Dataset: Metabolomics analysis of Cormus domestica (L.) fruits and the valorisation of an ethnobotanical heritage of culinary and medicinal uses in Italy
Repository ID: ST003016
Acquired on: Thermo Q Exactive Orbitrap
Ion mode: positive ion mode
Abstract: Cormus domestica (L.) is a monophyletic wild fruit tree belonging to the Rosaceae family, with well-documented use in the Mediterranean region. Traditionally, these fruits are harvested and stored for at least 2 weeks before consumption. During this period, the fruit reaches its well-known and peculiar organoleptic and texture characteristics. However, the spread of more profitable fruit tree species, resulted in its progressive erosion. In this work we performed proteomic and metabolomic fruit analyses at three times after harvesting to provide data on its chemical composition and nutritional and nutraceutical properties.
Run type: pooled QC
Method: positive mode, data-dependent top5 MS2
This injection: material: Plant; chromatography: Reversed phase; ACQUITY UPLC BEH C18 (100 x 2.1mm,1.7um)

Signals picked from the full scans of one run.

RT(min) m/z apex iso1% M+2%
0.38 86.9924 1.8e7 - -
0.40 106.0039 4.0e7 9 -
0.41 119.0188 7.4e8 2 15
0.41 133.0344 3.8e8 3 14
0.41 116.9858 3.6e8 2 1
0.41 102.9702 3.2e8 1 1
0.41 101.0083 2.9e8 2 13
0.41 84.9596 2.6e8 - -
0.41 134.9963 1.5e8 2 -
0.41 128.0191 1.4e8 4 14
0.41 120.9807 1.2e8 - -
0.41 120.0196 9.6e7 - -
0.41 142.0348 9.6e7 3 13
0.41 130.9650 9.1e7 - -
0.41 147.0137 8.9e7 3 55
0.41 132.9980 7.9e7 12 -
0.41 148.9756 7.8e7 - -
0.41 125.9861 7.3e7 3 -
0.41 232.9991 7.0e7 23 26
0.41 110.0086 6.9e7 11 12
0.41 137.0293 6.4e7 13 18
0.41 216.9504 5.4e7 - -
0.41 218.9834 5.1e7 25 26
0.41 134.0352 4.5e7 10 3
0.41 107.0007 4.4e7 - -
0.41 162.9911 4.3e7 - -
0.41 106.0042 3.9e7 10 -
0.41 102.0090 3.8e7 - -
0.41 123.0136 3.7e7 15 17
0.41 151.0449 3.4e7 11 15
0.41 230.9660 3.2e7 - -
0.41 165.0242 3.0e7 11 17
0.41 143.9966 2.6e7 - -
0.41 151.0085 2.4e7 12 33
0.41 88.9900 2.2e7 - -
0.41 234.9609 2.1e7 - -
0.41 114.9875 2.1e7 - -
0.41 247.0147 1.9e7 - -
0.41 87.9933 1.8e7 - -
0.41 129.0199 1.7e7 - -
0.41 248.9766 1.6e7 - -
0.41 232.9279 1.6e7 - -
0.41 200.9728 1.5e7 - -
0.41 214.9883 1.5e7 - -
0.41 91.0239 1.3e7 - -
0.41 143.0355 1.3e7 10 -
0.41 214.9172 1.2e7 - -
0.41 148.0144 1.1e7 - -
0.41 105.0395 1.1e7 - -
0.41 158.0122 1.1e7 - -
0.41 166.9862 1.0e7 - -
0.41 156.0139 8.7e6 - -
0.41 106.9630 7.7e6 - -
0.41 249.0452 7.5e6 - -
0.41 146.0296 7.2e6 - -
0.45 105.1102 3.4e7 - -
0.47 219.0264 1.4e9 6 7
0.47 221.0420 1.1e9 6 7
0.47 383.0948 9.4e7 - -
0.47 85.0283 8.8e7 - -
0.47 104.0705 6.4e7 - -
0.47 249.0369 2.3e7 - -
0.47 543.1319 2.0e7 - -
0.47 147.0762 1.9e7 - -
0.47 133.0606 1.6e7 - -
0.47 201.0158 1.4e7 6 8
0.47 106.0497 1.2e7 - -
0.47 90.0548 1.1e7 - -
0.47 134.0446 1.1e7 - -
0.48 381.0792 1.9e8 - -
0.48 363.0685 5.2e7 13 -
0.48 166.0530 5.0e7 - -
0.48 146.0809 3.6e7 6 -
0.48 148.0602 3.1e7 6 -
0.48 258.1099 2.1e7 - -
0.48 525.1212 1.5e7 - -
0.48 130.0497 1.4e7 - -
0.48 345.1388 1.4e7 14 -
0.48 309.1178 1.3e7 13 -
0.48 285.1178 1.0e7 - -
0.48 120.0653 9.6e6 - -
0.48 507.1916 8.3e6 - -
0.48 487.1653 7.7e6 - -
0.49 204.0865 8.5e7 9 -
0.49 117.0737 6.0e7 7 -
0.49 307.1022 2.2e7 12 -
0.49 247.0810 2.1e7 12 -
0.49 229.0704 2.0e7 11 -
0.49 70.0650 1.6e7 - -
0.49 259.0810 1.6e7 12 -
0.49 138.0547 1.4e7 - -
0.49 458.1863 1.2e7 - -
0.49 241.0702 9.5e6 - -
0.49 296.1338 7.4e6 - -
0.49 211.0597 7.3e6 - -
0.50 127.0388 4.5e8 7 1
0.50 289.0916 6.8e7 12 2
0.50 279.0708 3.9e7 11 -
0.50 229.1544 3.5e7 14 -
0.50 268.1036 2.5e7 - -
